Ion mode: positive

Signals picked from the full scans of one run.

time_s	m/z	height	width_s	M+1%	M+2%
726	454.374	2.3e1	6	-	-
726	433.227	9.8e0	5	-	-
726	169.977	8.1e0	4	-	-
726	110.517	7.1e0	9	-	-
726	156.963	6.9e0	6	-	-
726	101.965	3.0e0	4	-	-
726	445.314	2.7e1	4	-	-
726	201.008	4.1e0	6	-	-
726	111.465	3.0e0	4	-	-
727	241.886	1.8e1	6	-	-
727	108.021	3.0e0	4	-	-
727	353.295	3.0e0	4	-	-
727	522.356	3.6e1	17	-	-
727	380.339	2.3e1	6	-	-
727	130.011	7.1e0	6	-	-
727	402.299	7.1e0	3	-	-
727	114.967	5.1e0	4	-	-
728	182.964	2.4e1	3	-	-
728	396.339	1.7e1	6	-	-
728	371.273	1.6e1	5	-	-
728	153.956	7.1e0	4	-	-
728	366.328	3.0e1	6	-	-
728	202.951	3.0e0	6	-	-
729	410.359	3.3e1	3	-	-
729	101.970	5.1e0	4	-	-
729	111.118	3.0e0	5	-	-
729	102.030	6.1e0	2	-	-
729	101.007	6.1e0	3	-	-
729	124.956	3.0e0	4	-	-
729	112.816	2.0e0	6	-	-
730	100.011	1.5e1	19	-	-
730	488.341	9.1e0	4	-	-
730	273.171	5.1e0	4	-	-
730	497.344	2.7e1	2	-	-
730	243.883	1.3e1	6	-	-
730	144.990	9.1e0	9	-	-
730	467.360	7.1e0	4	-	-
731	143.958	3.1e1	5	-	-
731	484.399	1.4e1	3	-	-
731	291.260	1.1e1	3	-	-
731	128.950	2.1e1	3	-	-
731	102.508	6.1e0	6	-	-
731	112.972	5.1e0	4	-	-
732	110.019	3.3e1	27	-	-
732	140.996	1.8e1	8	-	-
732	142.995	1.3e1	4	-	-
732	101.508	1.3e1	5	-	-
732	598.275	3.0e0	4	-	-
732	366.324	2.4e1	4	-	-
732	102.132	5.8e0	5	-	-
732	153.970	5.1e0	4	-	-
732	493.298	4.1e0	4	-	-
732	139.469	3.0e0	5	-	-
733	437.341	3.0e0	3	-	-
733	241.884	2.0e1	3	-	-
733	114.972	7.1e0	6	-	-
733	149.959	4.3e0	5	-	-
734	534.339	3.0e0	6	-	-
734	101.961	3.0e0	4	-	-
735	184.990	3.2e1	10	-	-
735	130.970	1.9e1	7	-	-
735	113.513	5.1e0	11	-	-
735	161.974	5.1e0	6	-	-
735	140.956	9.1e0	4	-	-
735	169.983	6.1e0	5	-	-
735	354.941	4.1e0	7	-	-
735	267.901	4.1e0	5	-	-
735	321.211	3.0e0	3	-	-
736	277.186	1.1e1	4	-	-
736	256.916	5.1e0	4	-	-
736	103.961	3.0e0	7	-	-
736	454.298	1.8e1	5	-	-
736	244.882	4.1e0	4	-	-
737	241.890	2.2e1	8	-	-
737	113.017	2.1e1	19	-	-
737	459.315	5.1e0	3	-	-
738	449.297	5.1e0	4	-	-
738	109.018	3.0e0	5	-	-
738	619.271	2.0e0	3	-	-
739	165.987	1.6e1	5	-	-
739	157.995	9.6e0	5	-	-
739	130.965	1.7e1	4	-	-
740	124.960	8.1e0	3	-	-
740	159.978	6.1e0	4	-	-
740	100.012	1.4e1	7	-	-
741	125.962	7.1e0	2	-	-
741	557.440	3.0e0	3	-	-
741	102.131	7.1e0	6	-	-
742	154.974	1.5e1	6	-	-
742	109.519	5.1e0	5	-	-
742	146.977	6.1e0	6	-	-
743	113.968	3.6e1	5	-	-
743	111.941	2.8e0	5	-	-
743	143.965	3.0e1	6	-	-
743	130.970	1.6e1	7	-	-
743	137.974	7.6e0	6	-	-
743	101.505	7.5e0	3	-	-
743	110.518	4.1e0	4	-	-
744	243.887	1.4e1	4	-	-
744	287.908	4.1e0	5	-	-
745	112.518	2.2e1	28	-	-
745	101.011	7.1e0	4	-	-
745	100.960	5.1e0	5	-	-
745	138.983	1.0e1	4	-	-
745	114.016	7.7e0	6	-	-
746	111.982	1.0e1	8	-	-
746	128.959	2.1e1	3	-	-
746	101.073	1.6e1	8	-	-
746	313.913	7.1e0	6	-	-
746	108.519	3.0e0	7	-	-
747	284.914	7.1e0	4	-	-
747	130.012	3.0e0	5	-	-
747	126.961	6.1e0	4	-	-
747	224.990	3.0e0	5	-	-
748	140.992	2.8e1	5	-	-
748	115.968	2.8e1	9	-	-
748	141.960	3.5e1	7	-	-
748	165.991	1.6e1	8	-	-
748	102.132	9.1e0	2	-	-
748	101.517	4.1e0	4	-	-
748	147.966	3.0e0	5	-	-
749	142.993	1.5e1	6	-	-
749	185.985	5.1e0	5	-	-
749	195.995	5.1e0	4	-	-
749	111.520	3.1e1	6	-	-
749	145.955	2.3e1	8	-	-
749	241.890	1.8e1	7	-	-
749	163.993	9.0e0	5	-	-
749	101.971	8.1e0	4	-	-
749	157.090	2.0e0	5	-	-
750	128.952	1.6e1	6	-	-
750	517.367	1.1e1	3	-	-
751	153.983	8.1e0	3	-	-
751	149.023	2.7e1	10	-	-
751	110.018	2.7e1	4	-	-
751	111.966	6.2e0	5	-	-
752	186.962	2.8e1	3	-	-
752	102.010	4.6e0	3	-	-
752	100.121	3.0e0	4	-	-
752	223.991	1.6e1	3	-	-
752	117.965	1.0e1	6	-	-
752	137.964	8.1e0	4	-	-
753	119.968	3.0e0	3	-	-
753	128.948	1.6e1	5	-	-
753	512.395	9.1e0	4	-	-
753	114.019	6.3e0	7	-	-
753	171.148	4.1e0	5	-	-
753	187.980	3.0e0	3	-	-
754	146.978	5.9e0	6	-	-
754	180.969	4.1e0	5	-	-
754	110.522	7.1e0	9	-	-
754	205.197	3.0e0	4	-	-
755	340.359	9.1e0	3	-	-
755	139.032	3.0e0	5	-	-
755	113.017	2.7e1	11	-	-
755	101.505	5.1e0	5	-	-
756	124.962	4.1e0	6	-	-
756	103.962	4.1e0	6	-	-
756	379.078	2.2e0	5	-	-
756	113.966	3.2e1	9	-	-
756	165.989	1.5e1	3	-	-
757	110.019	3.0e1	30	-	-
757	112.521	2.4e1	7	-	-
757	495.401	7.1e0	6	-	-
757	276.056	4.1e0	3	-	-
757	108.022	3.0e0	4	-	-
758	522.351	2.7e1	4	-	-
758	424.370	6.1e0	4	-	-
758	149.987	3.0e0	4	-	-
759	115.966	2.7e1	16	-	-
759	138.980	1.1e1	3	-	-
759	256.916	8.1e0	7	-	-
759	141.991	1.7e1	5	-	-
759	101.010	9.1e0	6	-	-
760	101.509	7.1e0	4	-	-
760	124.951	4.6e0	4	-	-
760	101.969	4.1e0	6	-	-
760	140.994	2.6e1	7	-	-
760	145.958	1.7e1	10	-	-
760	128.954	1.6e1	6	-	-
760	156.987	1.4e1	4	-	-
760	512.414	1.1e1	7	-	-
760	102.512	6.1e0	3	-	-
760	114.014	6.1e0	6	-	-
760	112.843	3.0e0	5	-	-
761	149.027	2.4e1	7	-	-
761	363.319	6.1e0	2	-	-
761	110.516	3.0e0	4	-	-
761	139.473	2.0e0	4	-	-
761	241.887	2.2e1	5	-	-
761	100.013	1.9e1	5	-	-
762	301.142	1.3e1	10	-	-
762	108.520	2.0e0	4	-	-
762	140.998	2.2e1	5	-	-
763	115.970	2.8e1	11	-	-
763	340.338	4.2e0	4	-	-
763	161.972	4.1e0	5	-	-
763	101.077	1.1e1	4	-	-
763	257.933	3.0e0	5	-	-
763	289.902	3.0e0	4	-	-
764	509.284	1.1e1	3	-	-
764	137.969	1.1e1	4	-	-
764	113.016	2.9e1	18	-	-
764	145.957	1.5e1	3	-	-
764	111.983	9.3e0	5	-	-
765	114.018	7.1e0	3	-	-
765	195.997	5.1e0	4	-	-
765	113.970	2.7e1	3	-	-
765	149.023	1.4e1	4	-	-
765	116.966	4.1e0	3	-	-
765	140.468	3.0e0	7	-	-
766	429.320	2.6e1	4	-	-
766	254.865	2.0e0	5	-	-
766	128.949	1.2e1	5	-	-
766	108.962	3.0e0	3	-	-
767	141.991	2.7e1	6	-	-
767	337.280	3.2e1	3	-	-
768	223.988	2.0e1	11	-	-
768	144.989	9.6e0	3	-	-
768	236.946	3.0e0	5	-	-
768	114.017	6.6e0	3	-	-
768	556.427	5.1e0	5	-	-
768	203.970	3.0e0	4	-	-
768	102.968	2.0e0	5	-	-
769	430.334	8.1e0	4	-	-
769	145.928	4.5e0	4	-	-
769	112.522	2.3e1	7	-	-
769	165.990	1.4e1	5	-	-
769	130.969	1.2e1	4	-	-
770	182.968	3.2e1	6	-	-
770	141.963	3.1e1	6	-	-
770	340.356	7.1e0	3	-	-
770	512.389	5.1e0	6	-	-
770	115.962	2.0e1	4	-	-
770	146.990	7.0e0	4	-	-
771	112.517	2.9e1	10	-	-
771	140.998	2.5e1	19	-	-
771	146.955	3.0e0	3	-	-
771	385.301	1.7e1	5	-	-
771	100.011	1.6e1	12	-	-
771	174.958	5.1e0	5	-	-
771	101.962	5.1e0	2	-	-
771	469.392	4.1e0	5	-	-
772	113.970	2.7e1	4	-	-
772	151.994	3.0e0	6	-	-
772	101.073	1.4e1	3	-	-
772	468.383	9.1e0	4	-	-
772	282.914	7.1e0	3	-	-
773	125.966	8.1e0	7	-	-
773	108.956	4.1e0	5	-	-
774	117.962	1.0e1	11	-	-
774	102.125	6.5e0	10	-	-
774	407.343	1.4e1	6	-	-
774	408.358	6.1e0	4	-	-
775	596.690	2.0e0	6	-	-
776	110.521	5.1e0	8	-	-
776	163.993	4.1e0	6	-	-
776	139.468	2.0e0	5	-	-
777	153.960	1.0e1	4	-	-
777	246.886	3.0e0	5	-	-
777	102.089	5.1e0	5	-	-
778	100.959	8.1e0	3	-	-
779	301.131	3.0e0	4	-	-
779	178.990	7.8e0	4	-	-
780	223.991	2.5e1	9	-	-
780	185.989	6.5e0	5	-	-
780	313.900	6.1e0	5	-	-
780	125.963	5.1e0	5	-	-
780	151.982	3.0e0	5	-	-
781	337.278	3.0e1	13	-	-
781	166.954	3.0e0	4	-	-
781	163.989	7.1e0	2	-	-
782	284.912	8.4e0	3	-	-
782	570.469	7.1e0	4	-	-
782	141.469	2.0e0	4	-	-
782	112.518	3.2e1	13	-	-
782	141.986	3.2e1	9	-	-
782	313.916	1.6e1	6	-	-
782	100.016	1.4e1	5	-	-
782	338.278	1.1e1	5	-	-
782	113.518	5.1e0	4	-	-
783	142.989	1.6e1	6	-	-
783	128.958	1.3e1	5	-	-
783	109.015	4.1e0	3	-	-
783	111.116	3.0e0	3	-	-
783	158.965	3.6e1	4	-	-
784	115.969	3.1e1	8	-	-
784	100.010	1.5e1	5	-	-
784	476.751	2.0e0	6	-	-
784	102.133	7.4e0	6	-	-
784	153.951	6.1e0	4	-	-
785	112.967	9.1e0	4	-	-
785	526.437	7.1e0	5	-	-
785	247.875	5.5e0	6	-	-
785	115.966	2.9e1	6	-	-
785	101.072	1.5e1	4	-	-
785	101.509	7.5e0	9	-	-
786	634.460	2.0e0	5	-	-
786	929.232	2.0e0	4	-	-
786	452.379	3.0e0	6	-	-
786	300.919	3.0e0	3	-	-
787	223.987	1.7e1	3	-	-
787	185.984	6.0e0	4	-	-
787	427.390	4.2e0	3	-	-
787	109.019	2.0e0	4	-	-
787	408.354	2.0e0	5	-	-
788	102.130	7.1e0	3	-	-
788	147.942	6.1e0	2	-	-
788	215.879	5.1e0	4	-	-
789	158.964	3.2e1	13	-	-
789	338.278	8.1e0	3	-	-
790	186.981	3.6e1	4	-	-
790	110.527	6.1e0	3	-	-
790	241.880	2.6e1	6	-	-
791	100.960	4.1e0	4	-	-
791	113.966	2.5e1	10	-	-
791	144.985	1.1e1	5	-	-
791	114.012	7.1e0	7	-	-
792	182.964	2.9e1	4	-	-
792	128.958	1.2e1	4	-	-
792	185.995	5.5e0	4	-	-
792	118.963	3.0e0	3	-	-
792	114.975	3.0e0	3	-	-
793	140.997	3.3e1	10	-	-
793	199.996	6.1e0	2	-	-
793	472.352	3.0e0	4	-	-
793	153.134	2.0e0	5	-	-
794	141.960	3.3e1	8	-	-
794	130.970	1.1e1	4	-	-
795	156.991	1.1e1	4	-	-
795	110.519	4.1e0	5	-	-
795	140.464	3.0e0	4	-	-
796	112.515	2.6e1	6	-	-
796	178.993	8.8e0	4	-	-
796	102.097	5.1e0	8	-	-
796	161.974	4.4e0	4	-	-
796	182.968	3.1e1	4	-	-
796	117.961	8.0e0	5	-	-
796	436.388	2.0e0	4	-	-
796	130.019	2.0e0	4	-	-
797	102.091	5.1e0	6	-	-
797	115.964	2.5e1	12	-	-
797	128.951	1.2e1	4	-	-
798	337.274	2.0e1	4	-	-
798	284.910	1.5e1	5	-	-
798	137.966	1.0e1	7	-	-
798	269.099	3.0e0	2	-	-
798	537.201	6.1e0	5	-	-
799	536.171	1.1e1	4	-	-
799	579.188	3.0e0	6	-	-
800	505.252	2.5e1	9	-	-
800	966.585	7.1e0	4	-	-
800	541.187	1.6e1	4	-	-
800	271.097	5.1e0	5	-	-
800	685.142	5.1e0	3	-	-
800	543.192	4.1e0	5	-	-
801	539.196	2.9e1	10	-	-
801	113.017	2.6e1	26	-	-
801	100.010	1.8e1	15	-	-
801	398.358	2.0e0	5	-	-
801	145.957	1.7e1	5	-	-
801	161.982	7.1e0	2	-	-
801	124.958	5.1e0	4	-	-
801	620.574	3.0e0	5	-	-
802	112.518	2.8e1	21	-	-
802	165.990	1.7e1	8	-	-
802	117.957	1.0e1	4	-	-
802	157.085	3.0e0	2	-	-
802	128.956	1.1e1	4	-	-
803	537.186	7.1e0	8	-	-
803	113.965	2.5e1	15	-	-
803	540.181	1.0e1	5	-	-
803	149.028	9.1e0	6	-	-
804	284.911	1.5e1	6	-	-
804	101.007	1.1e1	3	-	-
804	444.364	3.0e0	5	-	-
804	108.968	4.1e0	6	-	-
805	290.611	1.4e1	10	-	-
805	102.031	4.1e0	4	-	-
805	109.020	3.0e0	3	-	-
805	115.969	2.5e1	2	-	-
805	241.888	2.4e1	9	-	-
805	154.982	1.9e1	5	-	-
805	149.044	2.0e0	4	-	-
806	602.553	3.0e0	5	-	-
806	713.238	2.0e0	3	-	-
806	114.016	1.4e1	2	-	-
806	256.905	1.2e1	3	-	-
806	102.127	9.1e0	5	-	-
806	111.765	6.1e0	5	-	-
806	536.497	2.0e0	5	-	-
807	243.887	3.4e1	17	-	-
807	158.963	2.7e1	5	-	-
807	686.147	4.1e0	2	-	-
807	111.956	3.0e0	6	-	-
807	182.966	3.2e1	7	-	-
807	101.506	7.1e0	6	-	-
807	542.194	5.1e0	5	-	-
807	425.232	4.1e0	2	-	-
807	623.149	2.0e0	5	-	-
